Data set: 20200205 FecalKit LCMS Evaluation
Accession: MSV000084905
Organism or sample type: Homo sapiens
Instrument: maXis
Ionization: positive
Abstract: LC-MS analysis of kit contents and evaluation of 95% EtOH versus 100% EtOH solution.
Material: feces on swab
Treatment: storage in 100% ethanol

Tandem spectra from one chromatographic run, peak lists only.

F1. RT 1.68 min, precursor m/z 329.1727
329.1718|999; 327.1592|114; 327.0911|55; 298.1091|53; 289.0110|55; 285.0502|61; 284.1190|44; 267.9865|43; 267.0974|50; 250.0921|51; 240.0489|44; 234.9934|51; 229.1375|67; 229.1128|80; 228.0276|43; 214.9331|46; 210.0939|48; 208.0547|53; 204.9861|51; 197.1111|57; 181.0772|39; 175.0228|39; 173.0720|48; 166.0286|69; 159.0623|39; 158.0637|42; 155.0602|44; 153.0402|40

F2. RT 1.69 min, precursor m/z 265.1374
265.1400|313; 255.0844|36; 246.1221|32; 245.9888|40; 245.1172|45; 241.0415|40; 235.0971|31; 224.0746|39; 221.9963|31; 219.0412|57; 202.1040|29; 202.0833|29; 199.9715|34; 175.0660|29; 166.0679|33; 163.0107|35; 162.0646|28; 156.8741|30; 153.0797|31; 152.0719|30; 147.0636|42; 136.9215|28; 123.0510|33; 121.0583|193; 120.0547|999; 118.0560|50; 84.0494|35; 81.0376|30

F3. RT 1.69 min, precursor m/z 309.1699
309.1670|999; 307.1508|359; 307.1135|114; 300.1339|214; 294.0554|120; 274.8113|116; 266.0680|98; 250.1031|90; 243.9281|87; 232.1233|96; 216.0907|111; 215.1204|105; 209.1103|103; 203.1046|96; 199.0450|87; 199.0160|103; 198.8611|125; 193.0741|87; 192.0970|138; 189.0819|87; 176.0509|90; 166.0639|155; 163.1037|190; 133.0390|94; 125.0438|92; 117.0489|111; 111.0220|118; 101.0299|114

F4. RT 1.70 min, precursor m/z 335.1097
335.1141|999; 333.1503|149; 328.1524|99; 327.2068|75; 318.1283|75; 317.1693|75; 316.1051|77; 275.0906|101; 270.0972|77; 255.0546|81; 247.0881|81; 228.0362|75; 202.9896|74; 188.0569|136; 187.0565|81; 169.0429|94; 161.0289|96; 150.0348|92; 148.0570|149; 146.0727|145; 128.0454|79; 123.9785|123; 120.0487|142; 111.9959|99; 103.0616|75; 103.0269|81; 86.0624|83; 83.0280|74

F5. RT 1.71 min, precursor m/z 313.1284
313.1289|418; 311.1479|76; 296.1027|163; 295.1181|55; 279.0965|121; 278.0877|787; 277.1031|199; 261.0799|120; 260.0789|235; 253.1032|384; 250.0921|200; 237.0786|138; 236.0776|999; 235.0919|183; 218.0628|75; 217.0839|89; 210.0946|141; 210.0460|53; 208.0798|138; 192.0809|101; 190.0691|114; 180.0827|147; 173.0477|87; 166.0754|59; 160.0127|56; 136.0558|70; 86.0656|86; 84.0473|56

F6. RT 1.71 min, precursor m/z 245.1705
229.0992|94; 227.0718|61; 226.0778|75; 222.9810|72; 215.0627|60; 214.0720|133; 209.9843|67; 201.0389|72; 199.1699|60; 198.9748|61; 188.0228|85; 186.1049|60; 179.0877|63; 157.0368|86; 155.0593|85; 147.0852|61; 142.0691|85; 142.0025|83; 137.0169|63; 130.9941|83; 130.0626|96; 130.0386|63; 129.0781|111; 121.0077|78; 120.0545|61; 107.0199|61; 101.0311|56; 86.0661|999

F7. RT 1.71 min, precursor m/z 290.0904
290.0892|999; 288.1103|89; 273.0821|43; 272.0764|190; 270.0862|82; 262.1033|59; 255.0737|88; 254.1051|45; 242.1277|61; 230.0643|150; 226.0986|43; 216.0806|43; 212.0526|78; 199.0412|53; 198.0377|87; 191.0027|57; 186.0223|50; 185.1077|89; 171.0833|41; 170.0267|61; 169.0673|48; 168.0573|75; 165.0333|42; 161.9778|50; 156.0464|47; 131.0234|49; 130.0586|105; 109.0242|97

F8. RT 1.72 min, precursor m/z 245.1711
245.1688|439; 236.0492|31; 229.0942|201; 217.0164|33; 215.0185|32; 214.0640|84; 209.9861|69; 209.0426|34; 207.1004|48; 207.0106|35; 203.0076|40; 199.2036|34; 199.1650|29; 185.9805|32; 184.9886|31; 177.0147|33; 175.1000|29; 173.0061|30; 165.1200|30; 149.0881|39; 149.0378|50; 147.0908|47; 131.0250|41; 128.0415|34; 125.9575|30; 87.0696|116; 86.0661|999; 84.0495|71

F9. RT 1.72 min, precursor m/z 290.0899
290.0884|999; 288.1111|67; 283.0914|81; 273.0813|93; 272.0830|200; 267.2142|51; 254.0676|80; 246.1092|62; 239.0586|50; 230.0637|293; 226.0740|61; 215.0964|78; 215.0462|108; 210.0761|56; 208.0549|69; 200.0537|67; 166.0413|55; 165.9500|51; 165.0329|105; 129.0771|91; 128.0424|66; 111.0245|79; 107.0256|55; 95.0545|55; 94.0224|51; 87.0273|54; 86.0635|96; 84.0485|87

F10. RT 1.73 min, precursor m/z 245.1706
245.1720|620; 232.0899|32; 231.1436|27; 230.0758|36; 229.0929|84; 227.1244|28; 226.0915|46; 223.9980|28; 221.9984|51; 212.9879|28; 209.9934|66; 200.1696|37; 200.0728|37; 199.1607|46; 191.1114|36; 187.0755|29; 180.1004|31; 152.0557|29; 149.0859|35; 147.0876|35; 132.0782|62; 130.0587|58; 129.0789|96; 120.0552|25; 119.0189|27; 97.9621|27; 87.0675|57; 86.0653|999

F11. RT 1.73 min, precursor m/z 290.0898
290.0903|999; 274.0851|94; 273.1128|75; 272.0812|108; 267.1042|54; 257.1767|69; 245.0003|56; 240.8908|54; 231.0489|65; 230.0641|277; 202.0717|63; 200.0973|53; 199.0349|54; 198.0352|102; 183.0796|56; 172.0478|87; 166.9911|48; 165.0332|129; 164.0756|82; 160.0511|74; 136.0503|100; 136.0317|62; 134.0728|54; 110.0449|53; 109.0252|122; 108.0166|149; 86.0650|74; 84.0129|115

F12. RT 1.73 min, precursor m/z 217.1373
217.1367|363; 213.1108|114; 209.1121|85; 206.0606|177; 205.0543|75; 203.0412|89; 194.9969|87; 193.1153|77; 191.0486|110; 182.0144|98; 175.0928|66; 174.0379|81; 171.0987|199; 171.0681|96; 170.0942|89; 164.0243|195; 161.0522|96; 155.0180|81; 145.0503|69; 142.0399|104; 133.9020|66; 129.0776|116; 126.0659|120; 120.9981|81; 115.9805|98; 104.9707|83; 86.0659|999; 84.0486|77

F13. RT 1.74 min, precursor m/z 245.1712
245.1714|492; 229.7834|15; 229.0945|33; 227.0043|13; 214.0703|45; 209.9843|59; 209.0730|13; 199.1641|35; 186.0700|17; 182.1367|28; 179.0040|13; 173.9563|17; 149.0875|28; 149.0376|14; 139.0293|19; 132.0763|52; 132.0244|13; 130.0584|22; 129.0788|87; 128.9691|15; 128.0400|16; 123.0441|13; 111.0541|13; 97.0483|19; 87.0688|52; 86.0657|999; 84.0485|67; 79.0217|14

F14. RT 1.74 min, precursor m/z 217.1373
217.1361|240; 214.0688|68; 202.0424|61; 194.0979|53; 174.9189|46; 173.0856|63; 172.9801|42; 171.0624|47; 170.0939|111; 166.0562|46; 165.0442|56; 165.0147|47; 155.0181|132; 153.9930|39; 149.0561|63; 148.9921|55; 146.0122|50; 143.0961|63; 140.0913|43; 130.9790|87; 128.9933|48; 126.9855|56; 125.0871|47; 123.0926|50; 100.0489|42; 88.9240|48; 86.0661|999; 77.0034|53

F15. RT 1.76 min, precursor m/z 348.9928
348.9975|999; 347.1949|225; 347.1499|222; 347.1250|183; 338.7932|149; 327.0825|132; 313.0979|175; 302.1526|129; 298.0977|129; 292.1184|124; 276.1204|118; 276.0700|107; 270.0591|129; 240.1247|163; 226.9901|121; 217.1131|135; 205.1166|121; 178.0739|129; 161.0216|121; 159.0483|141; 158.0351|115; 147.0640|135; 147.0384|118; 130.0290|132; 124.0137|110; 121.0374|104; 110.0440|177; 86.0690|110

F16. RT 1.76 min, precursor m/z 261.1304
261.1310|358; 252.0508|72; 242.1032|65; 240.1186|74; 224.0435|59; 220.9471|62; 214.0739|68; 201.0446|129; 196.0109|61; 191.0734|62; 188.0579|81; 186.0508|67; 182.0636|59; 182.0288|74; 170.0384|215; 163.9899|59; 145.0536|89; 144.0565|61; 136.0501|72; 132.0760|64; 129.0755|107; 126.0653|62; 122.9837|59; 118.0606|121; 104.0236|64; 100.0468|999; 86.0652|77; 81.9303|84

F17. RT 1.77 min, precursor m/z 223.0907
223.0908|999; 214.0869|143; 211.0473|143; 209.9844|300; 209.0302|119; 208.1158|119; 208.0294|143; 205.0303|211; 199.0008|152; 195.0012|137; 191.9769|122; 191.0465|116; 186.9902|119; 183.0568|244; 182.1094|116; 180.0787|178; 179.0976|119; 175.9930|119; 170.9628|122; 170.0010|170; 165.0446|161; 153.0023|110; 144.1077|155; 137.9910|131; 134.0753|125; 125.0511|113; 122.9916|119; 86.9331|137

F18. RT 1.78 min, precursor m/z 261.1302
261.1313|248; 245.0739|57; 242.0712|41; 240.0526|37; 233.0683|53; 226.0200|47; 225.0087|37; 216.1151|49; 214.0586|38; 200.0456|53; 191.0675|42; 187.0765|42; 186.0504|71; 185.0865|52; 175.0662|43; 173.0633|36; 170.0438|47; 162.0359|42; 161.0435|42; 153.0778|37; 138.0689|38; 136.0507|48; 126.0305|38; 118.0597|333; 101.0323|162; 100.0477|999; 92.9864|54; 86.0653|64

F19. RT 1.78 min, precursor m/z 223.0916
223.0912|999; 210.0180|52; 200.0831|40; 200.0160|56; 199.1065|57; 180.9797|40; 180.0853|119; 179.0365|45; 179.0063|47; 176.9859|78; 176.0053|49; 174.9968|45; 172.0347|45; 167.0453|39; 163.0593|56; 163.0494|50; 150.0695|53; 147.0339|52; 145.0582|58; 142.0627|42; 141.9332|49; 139.0186|65; 137.1350|46; 127.0199|63; 123.0290|92; 122.0734|40; 120.0403|42; 83.0189|77

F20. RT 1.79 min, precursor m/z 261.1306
261.1298|239; 245.0784|58; 243.1089|51; 242.0775|35; 241.0505|42; 230.0983|32; 227.1085|29; 223.0991|34; 222.0167|33; 215.1235|36; 203.0715|32; 202.0010|31; 171.0430|30; 165.0387|33; 155.0479|46; 154.0413|32; 152.0478|29; 133.0022|30; 127.0134|53; 125.0089|30; 123.9900|36; 118.0605|450; 110.0447|28; 102.0532|41; 101.0505|59; 101.0314|154; 100.0470|999; 95.0543|32

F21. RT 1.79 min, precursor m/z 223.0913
223.0920|999; 217.7742|41; 209.9827|40; 208.0731|42; 205.0842|67; 201.0246|56; 199.0646|35; 196.0992|44; 194.0579|54; 188.0236|42; 186.9972|37; 180.0802|49; 172.0208|47; 163.0789|40; 163.0145|49; 162.9862|40; 162.0714|34; 160.9677|34; 159.9947|41; 149.0350|36; 148.0530|35; 123.0281|284; 112.0598|39; 102.0199|35; 101.0334|39; 95.0567|45; 86.0632|37; 84.9277|40

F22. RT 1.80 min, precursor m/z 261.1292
261.1272|410; 259.1512|33; 246.1095|41; 244.1139|38; 244.0692|30; 243.1095|36; 240.0982|39; 236.9979|45; 233.0918|30; 226.0860|30; 222.1066|43; 219.0231|37; 215.7489|35; 205.0986|30; 188.0486|89; 167.9675|32; 156.0728|30; 144.0592|42; 139.0125|31; 130.9763|45; 126.0301|58; 118.0602|527; 111.0892|32; 107.0586|40; 104.0237|46; 101.0496|65; 101.0308|272; 100.0469|999

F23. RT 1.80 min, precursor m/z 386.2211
386.2202|999; 384.1469|43; 359.1967|35; 346.1375|28; 340.2171|125; 337.9802|31; 328.1924|28; 324.1429|42; 296.1253|28; 253.0875|28; 248.1073|34; 242.0634|32; 234.0911|28; 233.0901|30; 231.0558|31; 229.1399|28; 226.0888|28; 221.0894|31; 204.0677|31; 201.0508|32; 168.9968|28; 165.0693|27; 156.0534|96; 129.0741|42; 129.0417|28; 110.0427|87; 108.0267|33; 86.0682|28

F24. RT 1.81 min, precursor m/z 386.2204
386.2206|999; 384.2126|97; 384.1548|28; 371.0993|35; 368.1385|33; 342.2303|44; 340.2089|43; 340.1470|45; 329.6674|22; 297.0791|31; 279.0553|24; 244.1270|25; 231.0401|23; 225.0833|28; 223.0683|28; 217.1017|22; 193.1071|26; 188.0285|25; 176.0827|22; 161.0881|23; 157.0862|24; 156.0492|23; 136.0527|28; 127.0136|22; 112.0603|38; 110.0432|96; 95.0310|23; 85.0530|22

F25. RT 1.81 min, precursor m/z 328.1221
328.1227|999; 326.1511|99; 313.1151|55; 298.0711|54; 286.0548|69; 284.9489|58; 281.1646|81; 269.0493|73; 257.0323|56; 247.0149|74; 232.9973|54; 227.1658|77; 227.0175|67; 225.1042|54; 222.0439|54; 212.1132|81; 211.1233|64; 160.0535|63; 159.0558|58; 156.0604|71; 154.9930|54; 137.0364|56; 136.0512|83; 120.0592|98; 116.0461|64; 95.0276|58; 86.0652|82; 84.0534|78

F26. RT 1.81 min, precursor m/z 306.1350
306.1374|999; 304.1371|357; 304.1024|375; 278.9538|291; 278.1137|266; 271.1584|345; 269.1511|272; 269.0896|303; 243.1441|272; 233.1355|272; 232.0472|291; 223.0944|266; 218.0905|351; 215.1080|303; 205.0788|563; 188.0506|557; 187.0390|303; 163.0186|478; 159.0708|339; 144.0599|254; 124.0588|254; 121.0582|260; 120.0573|291; 105.0360|363; 96.0131|387; 86.0662|424; 84.0470|278; 84.0141|254

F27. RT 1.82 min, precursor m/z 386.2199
386.2209|999; 384.2047|33; 377.3406|23; 370.1978|24; 366.1942|25; 341.2144|74; 340.2109|83; 308.1447|28; 276.1206|34; 259.1153|23; 245.0572|22; 244.0895|22; 229.1327|34; 224.0488|30; 219.1238|33; 217.0979|62; 199.0719|24; 195.1187|31; 188.0527|32; 183.0766|25; 156.0517|72; 150.0423|24; 140.0553|25; 138.0442|23; 130.0321|22; 112.0131|23; 110.0420|70; 93.0389|22

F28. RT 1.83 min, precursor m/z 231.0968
231.0965|622; 220.0450|18; 215.0700|50; 214.0683|411; 212.0271|17; 210.0002|15; 189.0539|26; 188.0515|210; 170.0732|27; 169.0624|15; 168.0594|169; 167.0495|24; 159.0787|76; 158.1705|16; 158.0744|999; 157.0650|62; 154.0440|27; 146.0379|23; 144.0564|52; 143.0490|154; 142.0494|16; 133.0145|14; 131.0398|20; 130.0412|118; 129.0825|17; 124.0556|15; 118.0376|21; 86.0646|30

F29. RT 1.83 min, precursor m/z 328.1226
328.1213|999; 326.1611|154; 326.0790|44; 317.1260|41; 311.1071|63; 310.1156|56; 296.0829|48; 285.0842|48; 280.1439|68; 275.0907|60; 275.0216|44; 256.1511|46; 255.0822|50; 237.0232|40; 229.0948|64; 208.0520|39; 174.0714|52; 168.0266|45; 167.0944|45; 157.0448|53; 147.9828|45; 142.0431|50; 136.0540|104; 127.0167|44; 126.0168|46; 119.0237|50; 110.9965|89; 100.0437|39

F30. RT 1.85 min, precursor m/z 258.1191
258.1199|999; 240.1087|399; 236.0997|143; 229.1427|227; 227.1738|212; 227.0381|154; 216.1098|190; 201.0431|157; 200.0640|168; 198.0283|190; 196.0547|143; 190.1066|198; 186.9933|143; 179.1213|161; 178.9314|176; 173.1074|143; 168.0607|168; 166.0554|168; 165.0684|143; 159.0665|296; 158.0634|143; 138.9966|234; 116.0433|146; 110.0462|227; 101.0318|413; 98.9450|234; 98.0697|234; 87.0254|146

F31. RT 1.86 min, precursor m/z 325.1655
325.1658|999; 323.1468|65; 323.1064|30; 309.1855|35; 305.1733|30; 298.2077|28; 280.1537|51; 268.1144|29; 245.0609|42; 245.0150|30; 230.1049|32; 225.1062|27; 220.0982|39; 218.0736|27; 212.0479|36; 208.0992|53; 207.0937|518; 198.1031|45; 193.0787|30; 189.0828|86; 182.0676|28; 135.0900|31; 130.0299|30; 129.0769|59; 120.0507|38; 116.0141|29; 84.0501|77; 82.0315|39

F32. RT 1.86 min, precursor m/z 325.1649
325.1654|999; 323.2041|16; 323.1504|25; 309.0848|14; 301.0724|17; 280.1509|29; 279.1202|21; 278.0876|19; 252.1272|13; 247.0465|16; 225.1063|27; 217.0655|14; 215.0694|19; 214.0465|23; 213.1078|13; 208.0982|67; 207.0948|277; 206.0750|13; 189.0820|53; 178.0649|20; 160.8760|14; 156.0531|17; 120.0541|19; 110.0473|18; 107.0312|14; 101.0313|28; 86.0672|21; 84.0498|23

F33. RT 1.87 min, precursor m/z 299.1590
299.1575|999; 297.1554|31; 297.1082|32; 283.1572|51; 282.1176|32; 281.1443|36; 254.1280|29; 246.0732|26; 244.1485|31; 210.0899|41; 200.1324|26; 199.1090|25; 188.0040|30; 185.1485|29; 182.0680|54; 178.0648|27; 167.0523|25; 166.0778|27; 164.0610|28; 157.1169|48; 154.0768|42; 136.0769|40; 130.0697|30; 129.0774|41; 121.0514|37; 120.0547|40; 116.0471|38; 86.0667|45

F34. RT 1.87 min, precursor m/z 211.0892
211.0923|999; 195.0948|90; 194.0670|120; 194.0258|77; 193.0794|253; 190.0980|101; 188.0842|82; 186.9989|92; 185.9193|92; 185.0420|71; 176.0490|277; 169.0920|125; 168.9162|82; 168.0800|148; 166.0763|122; 165.9969|90; 164.0890|107; 151.0695|251; 150.0695|687; 147.0656|77; 143.9724|73; 140.0658|131; 139.0804|107; 132.0565|86; 130.0007|112; 126.0142|84; 112.0839|112; 84.9286|129

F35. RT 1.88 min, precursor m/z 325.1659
325.1653|999; 323.1641|25; 323.1176|11; 316.1502|8; 312.0592|7; 308.0989|12; 307.0704|7; 289.1111|9; 285.9930|7; 278.0682|7; 277.1070|9; 271.0290|7; 261.0592|9; 259.1026|7; 254.0189|7; 246.0501|7; 225.1076|13; 223.0228|8; 208.1004|17; 207.0947|269; 189.0842|25; 154.0662|10; 144.0216|8; 129.0781|7; 116.0422|8; 101.0325|17; 86.0673|9; 83.0188|12

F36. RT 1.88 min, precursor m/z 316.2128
316.2093|170; 314.1290|134; 314.0853|104; 301.0934|107; 298.1985|89; 271.1543|92; 265.0642|100; 247.0791|89; 227.1676|84; 217.1365|199; 215.0449|84; 213.0612|130; 201.1209|85; 201.1019|150; 200.1266|132; 200.0535|124; 199.1249|999; 173.1071|339; 172.1298|99; 171.1297|699; 156.0586|82; 148.9796|77; 139.9897|80; 134.0702|92; 118.0549|189; 115.0638|132; 87.0239|94; 86.0674|225

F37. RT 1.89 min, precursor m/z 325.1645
325.1652|999; 323.1769|13; 323.1315|15; 307.1176|13; 306.1810|10; 280.1506|21; 277.0999|9; 270.7092|9; 266.9966|9; 264.0225|8; 263.1145|10; 237.0613|11; 225.1063|44; 216.0596|9; 208.0993|60; 207.0951|330; 189.0837|34; 184.0331|9; 178.0757|10; 163.0466|8; 161.0863|14; 147.0731|12; 146.0405|10; 129.0414|8; 124.0504|11; 114.0343|8; 107.0321|13; 101.0320|49

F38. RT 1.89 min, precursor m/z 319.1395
319.1395|999; 317.1607|208; 317.1071|136; 317.0495|129; 302.1128|171; 284.1116|129; 278.1176|250; 277.1148|988; 273.1072|138; 259.1283|127; 259.1056|294; 233.1258|208; 233.0776|140; 231.0586|142; 213.0758|158; 201.1013|412; 193.1156|151; 184.0530|140; 173.1056|309; 172.0540|162; 159.0890|131; 159.0631|125; 151.0376|153; 148.0758|142; 146.0381|131; 120.0530|228; 113.0409|162; 86.0636|138

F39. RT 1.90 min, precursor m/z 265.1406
265.1417|999; 253.0771|93; 247.0616|116; 246.1134|91; 243.0434|83; 242.9921|89; 233.9924|124; 223.0449|138; 221.0405|83; 219.1316|102; 215.0966|95; 205.0685|97; 203.0264|87; 202.0567|89; 167.0650|112; 166.0648|309; 165.0078|110; 161.0382|95; 146.0399|97; 136.9059|97; 136.0874|85; 135.0391|102; 130.0633|136; 122.0409|175; 120.0527|248; 116.0466|132; 86.0636|150; 80.0170|91

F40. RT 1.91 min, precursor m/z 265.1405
265.1411|999; 263.1424|58; 263.1210|77; 249.9877|48; 247.0561|68; 243.1418|56; 243.0913|55; 230.0704|80; 219.7699|64; 219.1358|102; 190.0576|101; 182.0929|57; 178.0169|55; 176.9890|48; 167.0636|157; 166.1688|49; 166.0637|998; 164.0449|67; 161.0496|50; 158.1114|52; 136.0505|68; 120.0545|243; 117.0081|54; 116.0437|75; 109.0677|61; 102.0168|63; 86.0661|126; 84.0474|118

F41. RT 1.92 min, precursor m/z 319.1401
319.1423|999; 317.1709|56; 317.1390|76; 303.1122|77; 303.0752|38; 302.1157|175; 301.1330|34; 299.0915|35; 284.1033|140; 278.1159|56; 277.1150|538; 276.0606|38; 259.1040|130; 233.1171|39; 231.0606|109; 203.0635|36; 188.0944|65; 187.0889|271; 173.1080|37; 160.0870|38; 159.0909|287; 157.0538|38; 137.0497|35; 132.0759|35; 129.0754|37; 120.0145|40; 116.0437|43; 86.0659|62

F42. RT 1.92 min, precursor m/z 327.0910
327.0907|851; 325.1636|883; 325.1156|86; 308.1046|100; 297.1666|75; 282.2075|89; 269.0636|95; 231.0766|75; 228.0842|81; 213.1417|103; 211.1254|151; 207.0953|315; 207.0723|109; 206.9726|100; 198.0510|86; 189.0833|91; 186.1479|97; 185.0261|245; 184.0220|999; 174.0717|74; 168.0271|107; 158.0208|74; 156.0255|101; 153.0076|78; 151.0399|92; 129.0771|97; 116.0428|284; 84.0498|119

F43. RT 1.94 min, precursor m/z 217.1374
217.1380|999; 212.0002|46; 203.0498|55; 201.0648|67; 199.0416|62; 198.0218|46; 197.0339|44; 189.0549|46; 188.0481|61; 186.1044|82; 182.0702|49; 172.0547|56; 171.1296|247; 169.9993|77; 168.0012|46; 165.0445|51; 156.0595|55; 152.0925|46; 147.9641|52; 146.0940|417; 143.1287|60; 143.0957|90; 139.0308|45; 130.0600|45; 118.0613|115; 114.0403|50; 113.0273|65; 84.0484|121

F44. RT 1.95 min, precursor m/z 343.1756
343.1749|999; 341.1715|33; 341.1327|32; 325.0609|58; 299.1103|33; 299.0755|36; 278.1474|44; 260.1313|34; 252.1390|31; 238.9458|33; 237.0377|51; 215.1219|38; 199.1655|42; 198.1088|36; 186.0974|63; 184.9963|38; 180.0764|44; 166.0625|62; 157.0507|41; 137.0001|42; 130.0635|34; 129.0779|40; 126.0100|46; 118.0577|34; 116.0452|63; 110.0154|34; 86.0646|77; 84.0137|34

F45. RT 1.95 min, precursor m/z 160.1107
160.1116|580; 157.9969|35; 140.9629|28; 138.0157|33; 137.1300|30; 137.0318|30; 131.9509|29; 128.9251|30; 116.9455|25; 114.1002|141; 112.0091|46; 103.8939|22; 97.9347|38; 87.0681|31; 86.0660|999; 84.9281|90

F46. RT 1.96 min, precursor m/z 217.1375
217.1382|999; 215.0744|40; 208.0474|47; 205.0746|40; 205.0520|50; 205.0227|51; 199.0989|47; 198.0285|77; 195.0537|38; 193.0110|39; 188.0588|44; 186.9104|51; 185.0244|45; 171.1280|130; 171.0926|49; 166.0068|43; 163.0572|39; 146.0914|62; 145.0385|38; 144.0564|59; 139.0591|40; 139.0233|45; 137.1041|50; 135.0017|37; 133.0519|40; 125.9600|43; 111.0172|44; 98.9800|37

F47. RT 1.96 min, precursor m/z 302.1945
300.1086|211; 285.1153|154; 281.1577|174; 255.1566|164; 242.0410|148; 222.1029|161; 212.0939|174; 205.0939|181; 203.0976|426; 196.1053|158; 195.1320|168; 188.0553|194; 185.1097|956; 183.0589|154; 177.0941|154; 175.0964|148; 174.0914|211; 157.1109|999; 155.0257|154; 144.0789|248; 129.0698|198; 127.0142|265; 116.0430|161; 87.0674|154; 86.0670|416; 85.0743|164; 84.0500|680; 84.0154|164

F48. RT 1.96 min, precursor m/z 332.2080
332.2089|133; 330.1237|184; 327.1024|104; 317.1285|168; 312.0346|104; 307.1253|147; 256.0396|92; 231.1552|102; 204.0834|172; 202.1086|133; 201.1038|666; 195.0373|94; 189.0503|88; 174.1058|88; 173.1066|999; 172.1039|108; 157.1105|121; 150.0365|127; 142.0344|86; 136.9056|112; 136.0165|114; 130.0240|90; 120.0539|194; 118.0600|88; 113.0445|98; 113.0049|104; 86.0655|102; 84.0509|186

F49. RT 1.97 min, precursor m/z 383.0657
383.0648|999; 381.2260|93; 381.1975|90; 381.1406|109; 373.1181|33; 365.1678|41; 364.1855|44; 360.7044|48; 350.1882|33; 348.1378|44; 329.8270|32; 291.1425|32; 278.0760|32; 259.1279|34; 252.0935|38; 251.1355|110; 227.1190|33; 214.0811|40; 201.1039|60; 193.0779|76; 184.0202|55; 172.0543|33; 158.1019|56; 147.0393|53; 136.0488|52; 123.0182|62; 91.9791|33; 84.0483|43

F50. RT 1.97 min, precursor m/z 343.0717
343.0755|108; 341.1744|236; 336.6668|93; 325.0580|441; 315.0706|220; 294.0474|130; 286.0603|138; 283.0477|999; 265.0367|437; 255.0508|220; 242.0679|91; 228.1215|91; 215.1272|215; 213.0618|93; 191.0189|98; 189.0344|163; 187.0711|94; 182.0594|161; 181.0424|108; 166.0335|142; 163.0175|264; 161.0401|149; 158.0748|124; 147.0201|145; 136.9989|340; 116.0439|156; 86.0657|254; 84.0495|152

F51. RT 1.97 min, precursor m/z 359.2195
341.2094|202; 325.0611|227; 315.0718|113; 301.0617|218; 283.0468|999; 269.0658|131; 265.0383|114; 255.0528|330; 242.1335|130; 237.0356|183; 233.0258|112; 231.1532|100; 229.1012|175; 211.0529|160; 197.1093|213; 196.1264|251; 187.0170|121; 184.0974|154; 183.0930|237; 165.0323|120; 163.0180|444; 161.0389|133; 147.0203|129; 138.0677|117; 136.9990|326; 132.0765|196; 124.0504|129; 86.0648|220
